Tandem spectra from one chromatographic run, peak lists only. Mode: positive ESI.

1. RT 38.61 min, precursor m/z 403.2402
403.2408 100
188.1062 40
373.1930 36
359.1756 28
387.2014 26
174.0901 25
187.0966 25
228.1425 24
345.1519 22
189.1117 22
388.2335 19
345.1888 18
199.0935 16
357.0023 16
401.2070 16
203.1197 16
216.1429 16
158.0963 15

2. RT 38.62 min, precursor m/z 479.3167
479.3099 100
477.3207 81
417.3689 49
137.0084 34
371.1646 34
477.2173 28
477.3857 28
462.4392 26
154.0042 24
205.1060 24
477.7997 23
137.0572 23
187.0903 23
157.0177 22
257.2488 22
109.0991 21
243.1248 21
346.2021 21

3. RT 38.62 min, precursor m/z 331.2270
331.2237 100
129.0309 27
329.3014 21
325.3718 21
153.0037 19
329.1898 19
240.2677 18
289.1500 17
292.2189 12
158.0637 11
205.0661 10

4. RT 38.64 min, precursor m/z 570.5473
570.5428 100
311.2983 76
312.2988 35
283.2632 21
284.2927 19
284.2682 16
109.0992 15
317.1727 12
566.9868 12
273.0684 11
290.2673 11
431.3015 10
567.4557 10
567.6926 10
304.8962 10
441.3471 10
161.1343 9
311.0568 9

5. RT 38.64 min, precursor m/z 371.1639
371.1610 100
369.4260 20
329.2510 14
118.0358 13
169.9780 13
368.4291 12
277.1558 12
356.2626 11
139.1845 10
171.1182 10
369.1524 10
369.2632 10
311.1515 10
326.1582 10
354.1522 9
369.2298 9
255.2495 9
299.0620 9

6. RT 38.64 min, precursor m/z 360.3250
360.3257 100
340.3541 18
358.3643 17
319.0244 16
240.1568 14
357.1500 13
344.9932 12
273.1506 12
358.2437 12
314.2994 11
358.1647 9
344.2621 9
358.3944 9

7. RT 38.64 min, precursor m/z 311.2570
311.2562 100
309.1334 41
77.9060 21
123.0758 17
128.0613 16
267.1877 15
309.2303 15
240.0613 14
185.1314 13
290.1081 13
233.2232 12
309.0955 12
309.2398 11
309.1689 8
306.9521 8
308.9207 7

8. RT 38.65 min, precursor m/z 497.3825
497.3802 100
495.3206 24
172.0118 16
494.4619 13
279.2159 13
440.1487 13
96.0894 13
243.2459 13
323.3016 12
297.2350 12
422.2334 11
239.1223 11
495.2600 11
495.4769 11
495.4415 10
432.2107 10
494.2380 10
478.3044 10

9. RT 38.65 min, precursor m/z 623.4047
323.1963 100
623.4056 71
324.1952 28
621.4667 20
604.5975 19
621.3937 17
340.3554 14
621.5529 14
554.3935 14
186.1232 13
620.4196 13
207.7723 12
243.1559 12
325.2070 12
266.9049 11
271.1523 11
619.4449 11
252.2681 11

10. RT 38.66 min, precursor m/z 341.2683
341.2659 100
339.3466 19
173.9606 9
322.3402 9
339.2319 8
111.1215 8
126.1017 8
272.1226 8
322.3133 8
280.7067 7
282.2751 7
304.3129 7
96.0875 7
243.1310 7
338.3377 7
128.8322 6
149.1340 6
303.8308 6

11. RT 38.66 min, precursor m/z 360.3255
360.3231 100
358.2619 23
358.2265 15
286.1781 14
337.8561 14
189.1582 12
318.2361 10
358.1454 10
354.1633 10
357.2580 10
160.8642 10
172.9861 10
358.3702 10
137.0945 9
298.1580 9
279.0563 9
264.8778 8
343.1300 8

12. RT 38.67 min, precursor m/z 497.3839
497.3778 100
495.3725 18
495.3114 16
188.1038 12
454.6792 12
416.2184 11
439.7481 11
295.1571 11
405.3506 10
475.3999 10
481.3279 10
190.0565 10
455.3665 10
399.8474 10
479.3532 10
342.3089 10
423.2311 9
480.3727 9

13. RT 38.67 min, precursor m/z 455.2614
455.2594 100
453.3881 32
310.3415 26
317.2434 23
203.2275 22
313.1473 22
415.8533 22
153.0013 19
282.7397 19
395.1602 18
253.1976 16
297.1046 16
453.2949 15
194.2499 15
243.1713 15
453.3502 14
371.1574 13
413.2656 13

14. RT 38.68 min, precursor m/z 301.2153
301.2138 100
299.1620 11
248.1499 9
282.2926 7
274.8494 7
212.2374 7
147.0983 7
180.9846 7
187.1503 7
287.8563 5
299.3407 5
174.1181 5
230.1413 5
281.2369 5
59.9269 4
281.0968 4
299.2478 4
206.9618 4

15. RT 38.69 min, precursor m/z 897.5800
897.5828 100
718.0097 30
323.2042 29
218.1598 26
894.7102 25
324.2178 23
804.5497 23
550.3827 22
635.3943 21
893.7543 20
844.4329 19
795.5654 18
893.6525 18
203.1255 18
562.4636 18
623.4039 18
616.1006 17
882.6671 17

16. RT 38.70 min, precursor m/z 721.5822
721.5757 100
718.5504 69
686.4459 63
685.4297 54
719.5455 51
283.0196 49
719.5035 46
371.1561 45
215.1532 41
719.3373 37
425.1648 34
461.3279 33
632.5248 33
719.7855 31
123.1111 30
506.2980 29
660.5253 29
319.1843 28

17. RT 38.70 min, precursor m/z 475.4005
475.4015 100
473.3474 50
121.0125 44
171.0141 36
473.2136 25
417.3715 24
439.7191 21
215.1415 21
391.3127 19
371.1614 17
459.2713 17
432.1735 17
457.3935 16
91.0719 16
86.9641 15
137.0081 15
137.0574 14
153.0014 14

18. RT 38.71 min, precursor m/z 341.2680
341.2659 100
339.3453 13
261.7213 6
142.1163 6
297.2896 5
339.3906 5
179.1269 5
339.1770 5
199.0751 4
327.2040 4
211.0215 4
338.3058 4
103.0182 4
338.3428 4
335.7279 4
142.9308 4
295.1467 4
305.9839 4

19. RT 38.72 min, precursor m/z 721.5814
719.5189 100
721.5751 95
397.2777 43
371.1560 33
719.4793 32
140.0963 27
233.1562 27
390.9920 23
717.5428 23
685.5440 23
702.5153 22
120.9600 21
117.0911 21
483.9712 21
283.0386 20
295.1877 20
99.0025 20
279.1624 20

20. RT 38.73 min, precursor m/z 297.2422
297.2410 100
65.0836 6
272.9106 6
223.0844 5
210.1327 5
221.9066 5
110.0465 5
248.1090 4
222.0903 4
204.9238 4
295.1605 4
237.1303 4
295.1127 4
215.1327 4
185.1232 4
220.0839 4
276.1368 4
249.1189 4

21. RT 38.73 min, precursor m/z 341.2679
341.2673 100
339.3448 24
266.2553 8
112.1197 8
305.2574 7
339.2926 7
210.1846 6
269.2626 6
339.2523 6
129.1123 6
271.2145 6
185.1070 6
338.3718 6
72.0514 6
130.9540 5
193.0405 5
243.1341 5
321.3091 5

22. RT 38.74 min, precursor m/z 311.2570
311.2552 100
309.2078 23
151.0859 21
309.1280 16
278.0372 16
237.1426 15
243.0566 15
181.1183 14
296.0154 13
280.1938 12
251.8670 10

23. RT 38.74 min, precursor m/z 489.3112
489.3070 100
487.3281 24
325.8959 18
373.1181 18
88.0565 17
135.1176 17
486.3986 17
129.9861 16
193.1538 16
487.1118 16
385.1972 16
201.2109 15
437.3781 15
465.6871 15
270.0007 15
321.1344 15
480.7695 15
327.2402 14

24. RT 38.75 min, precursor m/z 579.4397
579.4391 100
576.3998 66
577.3649 64
298.3120 60
577.3943 56
311.2863 51
577.4320 45
275.1330 43
124.9429 39
195.1019 38
519.4502 37
511.2972 35
517.4485 35
577.8456 35
370.2078 33
306.1720 32
512.3004 32
576.5119 32

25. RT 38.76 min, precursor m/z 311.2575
311.2564 100
265.1144 17
309.1295 16
309.1985 14
253.1789 12
213.1044 9
131.0110 9
309.2896 9
309.2305 9
209.1077 8
309.7394 8
243.9911 7
277.8883 7
298.1034 6
282.2754 5
187.9376 5
284.1028 5

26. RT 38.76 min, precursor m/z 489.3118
489.3055 100
487.3659 41
487.3256 28
487.4524 25
487.3514 23
415.2050 17
210.0493 16
286.0943 16
416.3000 16
431.2316 15
473.4151 15
219.1717 15
449.3474 15
486.4385 14
255.1067 14
487.4009 14
291.1560 13
469.3516 13

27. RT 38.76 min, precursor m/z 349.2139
349.2113 100
347.2005 32
307.2696 31
347.2603 29
197.9797 27
347.1630 23
256.1211 22
336.6511 22
64.9554 20
335.3095 19
253.2010 19
291.0746 19
304.2542 19
307.1476 19
108.0630 15
158.8376 15
238.8304 13
345.9694 12

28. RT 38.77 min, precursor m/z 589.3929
589.3929 100
587.5505 42
205.0945 30
273.1870 24
587.4199 21
255.2369 21
389.3342 21
220.2212 20
314.2750 19
294.2765 19
587.5962 19
487.2065 18
587.4872 17
438.2816 16
159.0959 16
573.2654 15
72.1004 15
555.3403 15

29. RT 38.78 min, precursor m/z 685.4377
685.4382 100
683.4364 45
317.2109 24
291.6959 22
534.3521 18
659.4118 17
319.1490 17
333.1387 17
620.4728 17
361.1977 15
419.6547 15
371.1629 15
315.1182 15
355.0738 15
359.0199 15
309.1306 14
349.7122 14
683.5525 14

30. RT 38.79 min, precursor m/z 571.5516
311.2955 100
571.5458 56
283.2643 34
569.2704 27
284.2590 26
413.3914 26
195.1493 25
343.7090 24
215.1504 23
569.3503 23
389.1738 23
530.5566 22
310.2507 22
570.0291 21
226.9512 20
469.2955 20
268.1445 19
319.1987 19

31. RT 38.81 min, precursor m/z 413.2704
413.2718 100
371.1660 55
157.0280 42
288.1739 42
185.8467 37
203.1229 37
370.2427 36
411.3300 36
201.1689 35
372.1609 35
377.3953 35
371.1589 31
138.0022 30
169.0692 30
300.8984 29
347.2063 29
373.1706 25
410.3682 23

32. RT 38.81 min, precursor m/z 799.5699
799.5612 100
184.0761 54
797.6559 37
796.5566 34
252.7254 29
331.8876 29
101.0616 28
388.7346 27
337.9553 27
279.2261 25
443.2735 25
147.9875 24
185.0802 24
464.8940 24
524.8410 24
175.1434 23
283.1014 23
60.0903 23

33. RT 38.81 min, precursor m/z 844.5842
844.5810 100
525.8075 44
371.1569 39
280.1808 37
841.5936 37
379.2638 36
652.4385 35
267.1717 35
371.1859 35
373.9143 34
531.4047 34
385.2289 33
487.1935 33
236.1760 32
505.3010 32
842.6005 32
575.1196 31
593.9354 31

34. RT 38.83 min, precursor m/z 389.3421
324.1924 100
323.1957 99
208.1655 39
209.1769 36
130.0861 35
334.0980 35
149.0216 31
193.1237 30
273.1049 30
158.1015 29
374.3375 29
184.0723 28
387.2611 28
174.1256 28
324.2218 27
115.1282 26
175.1460 26
252.2463 26

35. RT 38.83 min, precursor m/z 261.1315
261.1306 100
147.0889 32
159.1135 28
187.1478 22
233.0989 21
148.9011 7

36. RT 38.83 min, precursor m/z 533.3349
531.3733 100
501.4812 42
496.3368 41
498.3549 37
531.4827 36
197.1327 35
368.1638 34
288.0423 33
129.9909 33
247.1110 33
465.4260 33
226.9543 32
109.0993 31
361.2811 31
520.3353 31
195.0003 28
311.2571 28
488.9776 27

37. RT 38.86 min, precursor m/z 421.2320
421.2302 100
218.1498 96
419.2177 65
222.9085 59
419.3089 58
335.1565 52
290.7624 37
337.9368 36
402.1259 35
317.2897 35
362.2795 35
365.1852 35
365.9572 35
150.9369 34
418.4128 34
225.9096 33
285.0859 32
419.2705 31

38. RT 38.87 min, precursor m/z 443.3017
377.2649 100
378.2698 27
443.3046 19
198.9968 15
304.7192 14
376.2368 14
441.3026 14
315.1534 14
157.0852 13
383.2793 12
411.2104 12
379.2819 12
323.1909 12
94.0629 11
197.2052 10
291.0949 10
344.2365 10
359.1367 10

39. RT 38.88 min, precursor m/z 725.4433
371.1634 100
685.4379 33
372.1653 21
686.4343 18
373.1623 18
723.1307 12
721.5172 12
721.4754 12
229.1586 11
317.2115 10
252.2364 9
725.4376 9
111.1152 9
313.2177 9
686.4792 9
721.1506 9
189.1254 9
471.2802 9

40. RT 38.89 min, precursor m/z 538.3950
389.3430 100
137.0603 61
150.0575 39
196.9872 28
139.0624 24
536.3664 23
271.0998 22
184.9771 21
390.3466 21
535.3698 21
109.0680 20
150.0779 20
536.6528 19
498.3985 19
389.0870 18
517.3624 17
246.1548 17
265.9568 17

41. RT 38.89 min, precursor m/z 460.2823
460.2854 100
323.2300 75
235.0461 70
391.2872 70
458.3104 63
458.3764 63
222.9061 60
429.2302 60
458.7512 60
397.2783 58
458.1891 58
430.2788 57
394.9902 55
393.2489 54
221.1132 52
271.0278 52
229.0743 49
457.3445 49

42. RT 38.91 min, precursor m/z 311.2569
311.2564 100
265.1367 38
186.2153 34
309.2351 32
266.1773 32
309.1791 31
243.1991 30
254.1541 29
63.0364 28
280.8098 28
123.0250 27
281.1699 25
309.1324 24
278.0403 23
288.2003 23
146.9728 22
197.9877 22
225.1775 21

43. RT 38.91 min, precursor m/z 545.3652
545.3602 100
543.3391 34
543.3718 30
137.0595 27
542.6497 25
371.1610 25
425.2915 25
389.2595 24
158.9652 23
159.0805 23
269.1906 23
543.3898 23
177.0910 22
353.2242 20
457.3590 19
519.4997 19
303.2312 18
323.1797 18

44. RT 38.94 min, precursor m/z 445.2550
377.2661 100
378.2686 27
443.2935 9
443.3315 9
379.2739 8
144.0887 4
431.2704 4
443.2361 3
177.8752 3
370.2074 3
442.7810 3
179.9610 3
302.9506 3
400.2543 3
300.3081 3
331.1481 3
359.1776 3
325.2058 3

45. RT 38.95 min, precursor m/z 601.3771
323.1818 100
229.0051 57
527.3013 52
267.1231 51
134.9674 50
150.9564 45
599.3818 41
198.9798 40
545.3034 40
357.1904 39
317.9630 38
347.1836 37
311.2981 36
556.2541 36
291.2338 34
416.1739 34
522.2691 33
599.5709 33

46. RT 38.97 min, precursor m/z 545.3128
433.1872 100
543.4517 79
543.3489 73
163.1107 64
309.1725 59
401.3285 55
221.1518 52
278.1269 52
457.7127 51
542.3864 49
242.1398 47
267.1230 47
542.3308 47
323.1265 45
471.2363 45
511.8268 45
415.3549 44
413.2416 43

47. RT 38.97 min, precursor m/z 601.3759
163.1100 100
601.3819 52
545.3058 51
323.1869 49
267.1237 48
434.1938 44
562.5721 42
489.2587 41
528.3093 38
95.9725 37
374.1833 36
411.3516 34
415.1806 33
443.3426 33
517.3719 32
433.1774 32
599.4161 32
149.0564 31

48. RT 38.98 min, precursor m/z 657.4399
323.1834 100
267.1257 70
545.3147 64
527.3010 49
324.1858 43
489.2463 40
149.0595 37
471.2357 33
433.1871 32
415.1800 31
259.1699 29
260.1723 26
546.3126 26
163.1125 23
490.2552 20
219.1734 18
583.3470 17
528.3058 17

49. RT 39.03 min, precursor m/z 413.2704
413.2738 100
411.2789 61
410.3437 47
374.7374 44
348.8014 40
168.9734 39
388.9853 37
186.2155 35
190.1773 35
411.3665 33
337.0342 32
188.1557 30
377.2983 30
150.0585 29
270.7399 29
337.2789 28
339.2286 28
173.1328 24

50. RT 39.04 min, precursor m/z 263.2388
261.1289 100
91.0549 30
204.1336 30
223.1292 28
245.2386 28
151.1497 25
109.0993 19
221.1106 19
203.7953 17
247.1266 17
263.2390 17
247.2455 17
175.1487 7

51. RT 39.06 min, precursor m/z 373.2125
373.2106 100
371.1605 40
79.9255 16
143.9695 14
276.8479 13
156.1716 12
199.8955 12
371.2668 12
330.2008 12
93.0701 11
338.2658 11
152.0679 11
245.2321 11
259.7881 11
319.3939 11
353.3067 11
221.1990 10
267.8122 10

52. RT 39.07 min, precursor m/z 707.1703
707.1683 100
705.5267 47
355.2309 41
387.1123 31
408.2592 31
317.7786 29
417.4733 29
346.2244 29
291.8383 27
356.2276 27
208.1394 26
449.2712 26
508.3228 26
532.3948 26
246.8200 25
651.9247 24
251.1226 24
395.4411 24

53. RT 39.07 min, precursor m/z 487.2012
129.9876 100
485.3088 100
485.3462 84
485.1120 67
247.0575 58
132.9880 56
484.3829 56
135.0043 55
387.1867 54
239.1192 53
188.1011 52
415.7763 49
97.0785 47
123.1199 47
130.1586 46
217.1122 43
411.4401 42
485.2501 42

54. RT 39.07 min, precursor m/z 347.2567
347.2578 100
291.1286 39
162.9648 37
329.2762 37
345.1631 37
345.2370 37
278.7939 36
291.2372 36
345.2745 36
266.1029 34
344.9488 32
125.1120 31
180.0973 29
255.7899 29
345.1890 25
330.3165 16

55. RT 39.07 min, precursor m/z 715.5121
715.5109 100
373.2155 80
191.1274 60
361.2101 45
333.2147 43
226.9516 41
376.0861 41
713.5014 40
709.1209 39
298.1752 38
290.6842 35
346.7057 35
381.2608 33
209.0500 30
328.7062 30
362.9292 30
306.3182 28
361.1634 28

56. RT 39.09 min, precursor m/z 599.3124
531.2732 100
133.0655 62
532.2753 52
247.8179 46
391.2048 42
111.0440 41
207.1135 39
201.0180 36
263.1284 36
307.1160 36
163.0868 34
579.3290 33
119.0817 32
135.0760 32
217.1171 32
237.1672 32
375.2112 32
246.0770 31

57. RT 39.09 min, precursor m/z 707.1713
705.4666 100
357.1445 98
707.1633 94
339.3679 75
704.5395 74
336.7203 66
403.2353 63
509.7589 63
381.2531 60
292.2327 57
353.2283 56
129.9885 55
357.1787 55
705.5193 55
356.2214 54
184.0694 52
296.0532 52
325.2035 52

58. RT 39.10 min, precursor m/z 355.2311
263.2370 100
353.2508 46
338.2781 44
207.1736 43
113.0821 42
152.1489 39
155.1468 39
253.2863 39
189.1556 38
340.3652 37
196.1703 37
353.2769 37
140.1435 36
151.1520 36
293.9557 35
295.2700 35
93.9278 34
147.1176 33

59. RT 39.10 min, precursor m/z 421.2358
421.2303 100
419.2712 51
388.2403 41
221.0601 39
160.1285 35
419.1790 32
419.2105 29
419.3112 29
222.9066 26
372.2543 25
321.1381 25
217.0801 24
249.2226 22
360.1814 22
393.3990 21
308.9067 20
401.3046 20
419.4060 19

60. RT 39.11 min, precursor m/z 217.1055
217.1078 100
152.1196 18
199.2215 16
183.0967 15
200.9179 14
215.1417 10
147.9440 5

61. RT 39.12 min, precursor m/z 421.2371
240.9180 100
321.1474 96
236.1088 88
320.2373 88
149.0176 77
352.2275 70
419.2898 67
419.3089 67
367.3132 65
418.2585 65
419.2150 61
383.1861 58
209.9802 56
374.1797 54
287.1214 51
332.3371 44
70.9281 40

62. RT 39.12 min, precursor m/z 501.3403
501.3398 100
499.3259 59
465.0784 34
498.4437 34
137.0086 30
458.3729 30
475.4211 30
444.3402 29
374.2061 28
281.8145 28
352.7615 27
337.1222 26
402.4174 26
456.1825 24
498.3682 24
204.1021 23
359.0842 23
378.2690 23

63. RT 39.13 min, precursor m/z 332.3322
332.3300 100
200.1433 65
280.9304 53
45.0543 51
311.0993 51
117.0720 50
330.2512 45
148.1110 44
234.9854 38
240.2742 38
243.2027 38
330.1787 38
303.1937 36
169.0356 35
304.2613 35
233.1475 33
149.0978 32
201.1209 32

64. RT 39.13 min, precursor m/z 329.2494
329.2487 100
133.1056 48
163.1454 39
161.1320 38
183.1209 36
327.3882 36
91.0530 35
327.1399 33
121.0784 30
173.0989 30
201.1294 30
326.3238 30
156.1718 29
241.1660 28
326.3777 28
201.1660 27
143.0714 26
203.1569 26

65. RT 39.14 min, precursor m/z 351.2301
331.3022 100
349.1931 80
292.2598 70
349.2310 49
109.0971 43
312.1310 41
285.8183 40
308.0577 37
291.1795 34
238.1145 30
263.1553 30
149.0656 27
272.0898 25
153.0481 20
349.3699 18
207.0905 14

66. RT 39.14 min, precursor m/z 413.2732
371.1623 100
413.2681 77
410.7626 38
411.3110 34
410.3475 30
189.0133 29
289.1569 29
313.2162 29
371.1958 27
149.1316 25
138.9569 25
186.0852 22
279.1194 22
320.3330 20
347.0206 20
367.9572 19
155.1467 19
153.1071 18

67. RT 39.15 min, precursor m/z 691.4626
691.4570 100
689.5117 53
373.2012 27
442.7689 25
253.8183 24
266.1775 23
157.1200 21
442.2793 19
689.9363 19
346.2133 19
479.0616 18
373.2419 18
621.3297 17
243.1590 17
286.1580 17
409.2604 17
551.2181 17
219.2156 16

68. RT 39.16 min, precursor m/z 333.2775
333.2785 100
331.2807 26
331.2280 23
202.1260 18
192.1820 15
130.0655 15
172.1083 15
320.1728 10
331.1809 9
329.8756 7
275.1956 3

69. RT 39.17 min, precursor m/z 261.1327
220.2446 100
259.1696 92
220.1383 77
245.1106 68

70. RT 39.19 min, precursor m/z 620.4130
620.4120 100
553.2567 46
618.4641 31
291.2235 27
94.0659 25
311.2740 25
554.2515 24
618.3483 24
584.3804 22
618.4150 22
605.9036 22
604.6089 20
188.1337 20
445.2748 19
618.9073 19
119.0839 19
167.0525 19
618.5413 19

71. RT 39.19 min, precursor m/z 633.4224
633.4172 100
631.4451 57
630.4401 48
311.2600 42
269.1645 38
500.1093 30
631.5493 29
106.0850 28
361.2055 27
363.2224 27
628.8979 25
373.2140 25
573.2693 25
101.0674 23
119.1273 23
168.0669 23
335.7827 23
213.0199 23

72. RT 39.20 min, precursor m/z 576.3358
373.2091 100
509.1860 67
374.2173 58
531.2731 49
573.4004 36
277.1821 30
409.1797 30
263.1616 29
133.0723 28
574.4891 28
397.2002 27
90.1234 26
294.1873 26
323.1047 26
323.1476 26
492.3073 26
509.1345 26
509.2826 26

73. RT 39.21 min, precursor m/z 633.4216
633.4160 100
631.4357 48
109.0783 44
111.0166 43
631.7039 41
275.2317 39
574.0694 39
371.2567 38
480.0280 38
280.9964 36
378.2295 36
599.8915 34
460.2858 32
564.4032 32
498.2072 31
587.4276 31
319.2123 30
362.9212 30

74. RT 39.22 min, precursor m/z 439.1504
373.2086 100
371.1652 94
437.2225 35
374.2118 30
437.2877 25
372.1713 22
388.1849 21
374.1596 20
129.9838 19
317.8279 18
419.2832 18
146.1204 17
393.8799 16
375.2184 16
302.2171 15
399.4256 15
320.3398 14
436.2844 14

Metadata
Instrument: maXis
This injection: run type: medium control; dose: 2 mg per 100 uL; material: plant feed
Data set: Autism MIA mouse model 20140808
